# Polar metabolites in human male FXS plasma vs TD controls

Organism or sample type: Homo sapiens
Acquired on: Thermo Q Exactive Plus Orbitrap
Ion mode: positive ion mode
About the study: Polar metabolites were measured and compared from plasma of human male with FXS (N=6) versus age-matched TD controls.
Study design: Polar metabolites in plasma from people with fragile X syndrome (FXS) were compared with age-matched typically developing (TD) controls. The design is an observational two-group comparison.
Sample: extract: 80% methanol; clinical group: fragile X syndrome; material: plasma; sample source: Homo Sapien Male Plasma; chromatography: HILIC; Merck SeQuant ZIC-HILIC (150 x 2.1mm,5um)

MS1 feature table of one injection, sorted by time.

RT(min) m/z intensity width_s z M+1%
9.43 179.118 5.9e4 43 - -
9.43 278.903 5.0e4 19 - -
9.43 180.044 4.4e4 19 - -
9.46 70.066 4.8e5 102 - -
9.46 146.165 1.6e5 43 - -
9.46 128.954 1.6e5 35 - -
9.46 223.165 1.2e5 102 - -
9.46 73.085 7.8e4 56 - -
9.46 119.060 6.3e4 30 - -
9.46 156.149 5.5e4 45 - -
9.46 164.128 5.3e4 29 - -
9.46 122.006 5.2e4 19 - -
9.46 111.044 5.2e4 12 - -
9.48 252.191 7.9e4 42 - -
9.48 160.181 6.5e4 40 - -
9.48 863.394 6.0e4 10 - -
9.48 140.070 5.6e4 36 - -
9.48 273.253 4.2e4 12 - -
9.50 132.150 1.2e5 50 - -
9.50 193.155 1.2e5 108 - -
9.50 119.086 8.6e4 36 - -
9.50 118.134 7.9e4 55 - -
9.50 178.133 7.0e4 62 - -
9.50 118.123 6.0e4 50 - -
9.50 191.081 5.1e4 26 - -
9.50 112.095 4.8e4 27 - -
9.50 209.092 4.3e4 9 - -
9.53 124.041 1.5e5 66 - -
9.53 915.734 1.5e5 12 - -
9.53 141.121 8.3e4 59 - -
9.53 225.144 6.5e4 30 - -
9.53 118.065 5.9e4 33 - -
9.53 276.155 5.6e4 13 - -
9.53 278.995 4.8e4 12 - -
9.53 218.936 3.6e4 9 - -
9.55 156.042 1.5e5 53 - -
9.55 88.073 9.1e4 33 - -
9.55 222.112 7.1e4 52 - -
9.55 908.730 6.9e4 14 - -
9.55 166.064 6.5e4 56 - -
9.55 248.196 4.3e4 22 - -
9.58 527.158 1.0e5 22 - -
9.58 167.118 5.8e4 42 - -
9.58 140.126 4.6e4 32 - -
9.60 328.207 5.1e4 7 - -
9.60 163.133 4.8e4 36 - -
9.60 138.091 4.2e4 14 - -
9.62 959.324 1.1e5 12 - -
9.62 88.079 9.8e4 29 - -
9.62 114.128 4.5e4 27 - -
9.65 209.149 1.8e5 97 - -
9.65 294.202 1.4e5 102 - -
9.65 230.150 1.3e5 118 - -
9.65 979.720 1.1e5 20 - -
9.65 980.164 7.6e4 17 - -
9.65 142.106 5.8e4 52 - -
9.65 127.058 5.3e4 27 - -
9.65 312.213 4.2e4 12 - -
9.67 263.087 2.5e5 37 - -
9.67 239.106 1.9e5 78 - -
9.67 183.113 9.0e4 63 - -
9.67 195.134 7.2e4 46 - -
9.67 155.154 6.2e4 53 - -
9.67 198.123 6.1e4 61 - -
9.67 209.092 5.4e4 14 - -
9.67 164.128 5.3e4 20 - -
9.67 163.144 4.5e4 12 - -
9.70 189.160 4.4e4 12 - -
9.72 127.123 1.8e5 134 - -
9.72 183.080 1.3e5 100 - -
9.72 161.128 8.1e4 68 - -
9.72 247.106 6.9e4 53 - -
9.72 126.091 4.9e4 29 - -
9.72 129.055 4.3e4 12 - -
9.72 170.081 4.3e4 13 - -
9.72 122.086 4.2e4 16 - -
9.75 203.175 3.0e5 49 - -
9.75 142.948 9.4e4 66 - -
9.75 118.091 8.8e4 56 - -
9.75 140.082 8.0e4 146 - -
9.75 101.071 8.0e4 69 - -
9.75 132.121 7.0e4 59 - -
9.75 326.228 6.3e4 49 - -
9.75 185.165 5.0e4 25 - -
9.75 121.076 5.0e4 12 - -
9.75 171.076 5.0e4 14 - -
9.75 166.134 4.7e4 16 - -
9.75 134.118 4.6e4 14 - -
9.75 156.138 4.2e4 10 - -
9.77 299.087 1.2e5 14 - -
9.77 230.140 7.7e4 65 - -
9.77 114.078 6.2e4 49 - -
9.77 270.109 5.6e4 48 - -
9.77 143.118 5.3e4 10 - -
9.79 88.079 8.8e4 30 - -
9.79 959.435 8.6e4 19 - -
9.79 869.996 8.2e4 13 - -
9.79 198.001 6.2e4 26 - -
9.79 180.087 5.3e4 12 - -
9.82 195.113 2.5e5 127 - -
9.82 152.118 2.4e5 124 - -
9.82 194.129 1.7e5 75 - -
9.82 165.102 1.5e5 62 - -
9.82 106.100 1.2e5 98 - -
9.82 220.925 1.2e5 68 - -
9.82 176.118 1.1e5 86 - -
9.82 99.056 8.3e4 105 - -
9.82 241.154 7.6e4 68 - -
9.82 249.144 6.6e4 35 - -
9.82 239.149 6.0e4 14 - -
9.82 138.066 5.4e4 32 - -
9.82 122.077 4.4e4 35 - -
9.84 125.082 1.0e5 71 - -
9.84 105.099 9.1e4 42 - -
9.84 118.082 8.9e4 86 - -
9.84 173.128 6.0e4 23 - -
9.84 128.090 5.4e4 20 - -
9.87 979.609 6.2e4 16 - -
9.87 94.065 5.9e4 56 - -
9.87 182.084 5.8e4 12 - -
9.87 136.076 4.2e4 10 - -
9.89 166.046 5.4e4 13 - -
9.89 112.095 5.3e4 12 - -
9.91 339.038 2.3e5 14 - -
9.91 104.111 2.2e5 17 - -
9.91 104.110 2.0e5 19 - -
9.91 387.150 9.1e4 10 - -
9.91 361.019 9.0e4 9 - -
9.91 104.112 9.0e4 12 - -
9.91 966.496 8.7e4 10 - -
9.94 131.082 8.4e4 68 - -
9.94 143.040 6.4e4 53 - -
9.94 119.086 5.9e4 9 - -
9.96 205.155 1.7e5 14 - -
9.96 203.006 1.1e5 66 - -
9.96 139.050 9.1e4 79 - -
9.99 337.171 3.1e5 13 - -
9.99 122.071 7.9e4 59 - -
9.99 279.093 7.5e4 69 - -
9.99 472.009 7.2e4 23 - -
10.01 429.979 1.6e5 32 - -
10.03 295.150 2.5e5 12 - -
10.06 309.165 1.8e5 14 - -
10.08 803.305 1.4e5 9 - -
10.08 720.868 1.3e5 9 - -
10.08 473.010 8.8e4 20 - -
10.08 280.984 7.2e4 27 - -
10.13 803.222 3.0e5 12 - -
10.15 759.940 1.2e5 14 - -
10.20 213.123 1.9e5 88 - -
10.20 250.093 1.7e5 22 - -
10.20 826.937 1.6e5 6 - -
10.20 449.077 1.0e5 7 - -
10.20 164.118 8.8e4 110 - -
10.23 427.095 4.0e5 13 - -
10.23 759.911 1.8e5 12 - -
10.23 182.129 8.7e4 12 - -
10.27 218.984 9.4e4 66 - -
10.30 370.073 2.4e5 10 - -
10.30 760.313 1.3e5 10 - -
10.35 803.365 2.0e5 19 - -
10.35 826.726 1.3e5 19 - -
10.35 778.883 1.2e5 26 - -
10.35 201.984 9.6e4 10 - -
10.39 851.931 2.3e5 12 - -
10.44 779.658 1.8e5 12 - -
10.44 304.161 1.4e5 12 - -
10.47 781.022 2.8e5 6 - -
10.47 759.828 1.4e5 16 - -
10.49 720.945 1.3e5 20 - -
10.49 738.440 1.3e5 9 - -
10.51 134.118 1.3e5 26 - -
10.54 759.780 1.1e5 9 - -
10.54 176.118 1.1e5 56 - -
10.54 182.129 8.7e4 58 - -
10.54 118.091 7.3e4 26 - -
10.54 155.118 7.1e4 13 - -
10.54 105.106 6.6e4 22 - -
10.56 803.422 1.7e5 9 - -
10.56 222.181 7.3e4 13 - -
10.59 803.280 1.5e5 17 - -
10.61 158.129 1.7e5 22 - -
10.63 298.197 8.8e4 20 - -
10.66 212.212 7.3e4 101 - -
10.66 312.212 7.0e4 9 - -
10.68 231.134 8.3e4 77 - -
10.68 167.154 6.9e4 10 - -
10.71 739.967 9.2e4 10 - -
10.75 164.920 1.0e5 10 - -
10.78 315.079 3.3e5 16 - -
10.78 224.979 5.7e4 16 - -
10.78 164.092 5.6e4 32 - -
10.80 142.938 2.1e5 19 - -
10.80 160.060 1.9e5 13 - -
10.80 194.085 1.8e5 17 - -
10.80 222.116 1.1e5 19 - -
10.80 307.077 9.8e4 9 - -
10.80 703.573 8.0e4 12 - -
10.83 132.065 1.4e5 16 - -
10.83 262.887 9.7e4 14 - -
